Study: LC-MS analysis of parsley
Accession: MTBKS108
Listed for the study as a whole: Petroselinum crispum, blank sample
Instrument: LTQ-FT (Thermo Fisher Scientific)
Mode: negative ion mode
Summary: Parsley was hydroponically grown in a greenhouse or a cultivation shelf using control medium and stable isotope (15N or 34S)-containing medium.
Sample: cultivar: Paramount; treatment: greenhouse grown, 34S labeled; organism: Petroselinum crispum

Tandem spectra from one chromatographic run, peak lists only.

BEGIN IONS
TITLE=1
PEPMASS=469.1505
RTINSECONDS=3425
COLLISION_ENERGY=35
145.0556 57
162.9792 32
186.9974 13
289.1375 3
349.1155 100
END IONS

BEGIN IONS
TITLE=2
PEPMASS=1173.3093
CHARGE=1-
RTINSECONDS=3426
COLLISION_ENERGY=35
528.2330 50
529.1682 28
567.0087 31
1084.9899 100
END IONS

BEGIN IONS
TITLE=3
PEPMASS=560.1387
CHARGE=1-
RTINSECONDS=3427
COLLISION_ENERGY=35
351.3200 2
473.2402 3
513.2320 9
514.3976 16
515.1482 100
516.1389 74
END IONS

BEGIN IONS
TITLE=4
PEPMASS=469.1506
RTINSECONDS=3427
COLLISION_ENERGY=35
145.0434 70
163.0625 37
187.0674 9
289.1214 2
307.2685 3
349.0975 100
408.9822 3
END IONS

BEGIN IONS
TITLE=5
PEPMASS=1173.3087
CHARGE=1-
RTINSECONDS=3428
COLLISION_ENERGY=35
528.2417 100
END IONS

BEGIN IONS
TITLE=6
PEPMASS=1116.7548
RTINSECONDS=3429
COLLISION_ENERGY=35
514.2482 27
557.0087 100
1056.6384 61
END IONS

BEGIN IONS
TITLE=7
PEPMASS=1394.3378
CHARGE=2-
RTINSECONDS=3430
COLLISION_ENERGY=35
1378.6946 100
END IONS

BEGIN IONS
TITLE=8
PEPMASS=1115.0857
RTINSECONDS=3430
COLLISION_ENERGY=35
1097.3706 100
END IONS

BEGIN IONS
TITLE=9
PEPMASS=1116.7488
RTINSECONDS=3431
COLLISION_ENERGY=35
995.2706 100
END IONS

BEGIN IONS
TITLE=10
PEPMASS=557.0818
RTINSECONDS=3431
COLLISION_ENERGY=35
471.3212 3
513.1497 100
END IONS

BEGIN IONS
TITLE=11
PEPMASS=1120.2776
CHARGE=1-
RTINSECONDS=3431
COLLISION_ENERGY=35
829.4683 89
846.5311 15
991.3834 74
1060.3883 16
1075.4290 15
1101.4606 100
END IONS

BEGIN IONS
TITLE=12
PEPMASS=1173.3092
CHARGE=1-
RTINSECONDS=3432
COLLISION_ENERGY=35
527.8588 56
615.9409 56
736.1582 71
1130.2898 100
END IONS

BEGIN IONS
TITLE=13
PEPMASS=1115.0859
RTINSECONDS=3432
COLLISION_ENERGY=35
724.3030 100
939.6450 45
1072.2716 38
END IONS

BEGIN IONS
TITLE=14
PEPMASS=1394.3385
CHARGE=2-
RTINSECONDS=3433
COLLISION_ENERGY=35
607.1772 91
1213.7598 100
END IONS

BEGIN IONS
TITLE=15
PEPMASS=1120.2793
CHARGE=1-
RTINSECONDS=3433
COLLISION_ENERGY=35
360.4445 6
461.0938 4
614.3904 3
629.7670 4
828.5488 3
846.4761 100
847.5861 25
947.5431 7
990.5201 26
991.1306 7
1026.1106 14
1027.4276 5
1057.4209 5
1101.4058 10
1102.2484 5
END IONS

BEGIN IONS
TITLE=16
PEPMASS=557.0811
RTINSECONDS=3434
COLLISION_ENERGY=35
471.2117 4
513.1260 100
END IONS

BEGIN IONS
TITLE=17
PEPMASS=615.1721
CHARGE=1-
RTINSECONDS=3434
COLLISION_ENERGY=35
307.1889 16
413.3093 2
425.0782 12
427.0215 69
433.0933 5
451.1874 28
459.1952 3
469.1522 100
471.1001 65
508.8049 24
509.4601 20
513.0335 11
529.3839 8
552.7407 4
END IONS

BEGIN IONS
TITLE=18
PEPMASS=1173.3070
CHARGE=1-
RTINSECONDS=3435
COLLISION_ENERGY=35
529.1149 46
847.8505 62
1045.4746 99
1059.8601 42
1130.3285 100
1156.1909 23
END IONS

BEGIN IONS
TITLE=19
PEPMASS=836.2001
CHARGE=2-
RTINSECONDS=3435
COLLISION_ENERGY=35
318.8831 39
673.4610 100
705.2207 45
END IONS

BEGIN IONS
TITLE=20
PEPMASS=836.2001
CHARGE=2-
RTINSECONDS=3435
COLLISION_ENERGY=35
638.5765 75
817.4333 100
END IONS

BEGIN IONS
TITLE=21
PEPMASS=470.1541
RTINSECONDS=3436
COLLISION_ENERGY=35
145.0039 47
146.0866 35
163.0583 35
164.0958 19
173.1560 3
186.9702 8
188.1398 5
203.0928 3
307.8740 5
326.1565 3
349.2137 74
350.2151 100
410.1527 12
427.8597 3
428.4665 3
END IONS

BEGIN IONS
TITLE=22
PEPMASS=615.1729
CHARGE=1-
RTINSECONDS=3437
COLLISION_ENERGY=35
239.2576 4
305.3072 4
307.0796 19
321.8294 2
349.1983 8
425.0297 11
427.2719 30
451.1272 25
469.1789 52
471.0811 100
509.2849 14
512.5913 3
513.2003 16
543.3682 2
553.2622 19
END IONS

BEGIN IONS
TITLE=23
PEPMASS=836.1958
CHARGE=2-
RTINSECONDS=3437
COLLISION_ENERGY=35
279.2018 84
413.0617 100
417.0882 100
681.9083 43
END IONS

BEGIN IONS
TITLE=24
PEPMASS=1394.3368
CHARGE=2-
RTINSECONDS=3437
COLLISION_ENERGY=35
528.3358 82
1346.1898 18
1378.6965 100
END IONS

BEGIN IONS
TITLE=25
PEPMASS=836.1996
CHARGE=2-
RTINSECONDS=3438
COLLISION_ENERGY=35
817.6175 100
END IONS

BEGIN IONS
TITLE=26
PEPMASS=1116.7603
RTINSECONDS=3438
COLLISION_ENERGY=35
805.3115 100
1080.6909 79
END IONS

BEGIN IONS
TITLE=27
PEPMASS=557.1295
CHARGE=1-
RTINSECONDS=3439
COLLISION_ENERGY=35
471.1893 3
513.1241 100
END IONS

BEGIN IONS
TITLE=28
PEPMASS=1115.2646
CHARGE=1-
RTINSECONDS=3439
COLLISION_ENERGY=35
402.2534 100
543.6823 34
935.4333 70
END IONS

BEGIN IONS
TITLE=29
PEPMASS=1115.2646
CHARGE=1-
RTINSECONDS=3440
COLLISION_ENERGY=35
605.3336 100
847.1112 75
1094.3765 54
1097.5046 42
END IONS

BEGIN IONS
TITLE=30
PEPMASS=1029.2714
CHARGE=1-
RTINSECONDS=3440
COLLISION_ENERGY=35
417.1230 2
440.9299 4
472.7179 3
513.3925 3
787.2003 3
821.0437 9
850.7758 3
967.1436 5
985.2272 100
END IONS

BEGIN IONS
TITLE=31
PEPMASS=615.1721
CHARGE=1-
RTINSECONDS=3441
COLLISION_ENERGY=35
305.1788 4
306.7244 13
307.3488 4
308.1166 9
325.3358 4
349.1740 7
363.2445 4
381.2307 3
410.0302 4
425.7463 17
426.7701 4
427.4047 4
428.1999 78
451.3321 16
452.2132 15
469.0494 27
470.1765 100
471.1056 25
472.2151 76
510.1959 38
513.8513 10
514.5241 12
529.9781 4
543.9833 4
554.1879 4
572.1098 5
600.3032 4
602.2897 12
END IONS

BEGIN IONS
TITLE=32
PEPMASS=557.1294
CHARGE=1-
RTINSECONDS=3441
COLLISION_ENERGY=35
471.2678 3
513.1290 100
END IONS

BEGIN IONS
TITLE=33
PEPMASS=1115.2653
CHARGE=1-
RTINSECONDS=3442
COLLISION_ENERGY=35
360.2372 40
430.3065 28
599.1786 18
1096.9736 100
END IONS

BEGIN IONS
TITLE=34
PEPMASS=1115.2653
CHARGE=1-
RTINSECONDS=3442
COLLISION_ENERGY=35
825.8445 100
983.6620 47
1027.7292 97
1072.4032 67
END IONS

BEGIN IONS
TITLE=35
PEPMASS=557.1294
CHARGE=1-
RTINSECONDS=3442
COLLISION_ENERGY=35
471.2536 3
513.1397 100
END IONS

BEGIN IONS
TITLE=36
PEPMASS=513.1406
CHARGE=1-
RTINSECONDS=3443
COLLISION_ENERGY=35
163.0671 45
325.1288 6
349.1076 100
367.1850 3
469.1959 33
END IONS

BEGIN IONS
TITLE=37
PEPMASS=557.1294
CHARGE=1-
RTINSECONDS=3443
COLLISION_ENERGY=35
471.1918 3
513.1613 100
514.2017 3
END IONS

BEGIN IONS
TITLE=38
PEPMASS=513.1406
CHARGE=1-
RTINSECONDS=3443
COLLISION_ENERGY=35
163.0501 46
325.2239 5
349.1933 100
367.1313 3
469.2203 32
END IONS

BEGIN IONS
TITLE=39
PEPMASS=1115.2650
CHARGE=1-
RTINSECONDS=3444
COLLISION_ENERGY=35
399.3147 24
545.1011 12
559.2581 8
659.0553 41
1019.2717 9
1028.9631 100
1029.7969 25
1073.0977 40
1094.7645 19
1098.2683 21
1099.2922 26
END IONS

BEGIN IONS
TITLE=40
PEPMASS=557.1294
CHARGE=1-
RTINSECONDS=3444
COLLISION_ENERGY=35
473.2694 3
513.3499 8
514.4276 22
515.1652 100
END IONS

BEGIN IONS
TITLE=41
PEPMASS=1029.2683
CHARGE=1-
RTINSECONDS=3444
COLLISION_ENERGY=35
823.4772 6
849.3077 12
860.3137 8
909.1075 16
943.4293 16
985.1952 100
1010.8512 14
END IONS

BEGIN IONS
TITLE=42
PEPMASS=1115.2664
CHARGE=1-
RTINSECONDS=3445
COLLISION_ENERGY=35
449.0924 12
503.4442 9
558.5916 9
638.1029 5
661.4840 8
711.4498 9
793.6152 7
851.5339 7
865.3766 9
881.5779 15
988.7002 5
1001.6021 5
1027.3124 7
1029.1434 100
1030.3090 6
1031.3259 12
1055.1931 19
1064.2024 9
1072.9590 42
END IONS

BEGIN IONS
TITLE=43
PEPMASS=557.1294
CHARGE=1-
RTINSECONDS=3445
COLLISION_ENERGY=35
473.1752 3
513.2711 6
515.0735 100
END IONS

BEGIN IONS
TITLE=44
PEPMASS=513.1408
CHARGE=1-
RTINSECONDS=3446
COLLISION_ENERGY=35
163.0370 54
164.1074 12
187.1500 2
325.1722 6
326.2805 3
349.1162 100
350.1815 55
367.0885 2
469.1465 21
470.2286 24
END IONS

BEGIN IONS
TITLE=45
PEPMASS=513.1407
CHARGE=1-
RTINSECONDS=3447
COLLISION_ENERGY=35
163.0255 56
164.0108 21
187.0652 2
325.2587 6
326.1235 6
349.2565 100
350.2197 89
367.1528 2
469.3381 16
470.2995 45
END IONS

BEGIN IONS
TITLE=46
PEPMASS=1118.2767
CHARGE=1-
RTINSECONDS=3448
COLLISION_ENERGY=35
435.2847 47
559.0877 28
595.2191 31
715.2397 47
739.2294 24
756.3470 97
808.0438 47
829.8093 28
846.3606 33
1028.4971 41
1029.5138 59
1030.1951 55
1046.5374 26
1065.4084 100
1074.2225 48
1099.7202 22
END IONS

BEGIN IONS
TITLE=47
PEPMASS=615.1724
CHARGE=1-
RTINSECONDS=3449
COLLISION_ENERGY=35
307.2051 14
308.2451 7
325.1744 4
326.1898 5
349.0941 9
350.2341 9
425.1481 9
426.1658 9
427.2209 28
428.2415 58
451.1949 15
452.3127 20
469.2471 56
470.2325 100
471.2626 37
472.1537 85
509.2549 5
510.3664 21
513.2775 13
514.1174 23
521.6852 7
544.0192 6
553.4015 8
554.2932 24
570.0096 5
571.3865 4
572.2211 9
598.3167 7
END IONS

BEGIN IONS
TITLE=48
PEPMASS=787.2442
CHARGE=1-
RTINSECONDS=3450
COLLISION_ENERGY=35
269.1635 8
473.2119 2
587.1862 100
605.2366 11
END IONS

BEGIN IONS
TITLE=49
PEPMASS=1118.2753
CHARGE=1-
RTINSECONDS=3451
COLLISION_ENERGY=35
421.2191 23
429.9812 44
649.2349 24
809.1731 43
847.4786 26
1025.2855 27
1028.3472 23
1030.1174 100
1058.0355 19
1074.5251 26
1082.0857 30
1085.2971 74
END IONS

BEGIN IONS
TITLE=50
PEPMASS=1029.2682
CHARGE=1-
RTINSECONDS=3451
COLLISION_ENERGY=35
629.7255 4
639.6396 4
659.1571 2
704.5753 10
852.9646 3
908.4126 8
909.4205 6
923.3157 4
968.5695 2
986.1289 100
1012.0026 3
END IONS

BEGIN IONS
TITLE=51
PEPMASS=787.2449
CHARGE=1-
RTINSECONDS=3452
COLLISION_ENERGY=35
269.1624 8
587.1638 100
605.1965 9
END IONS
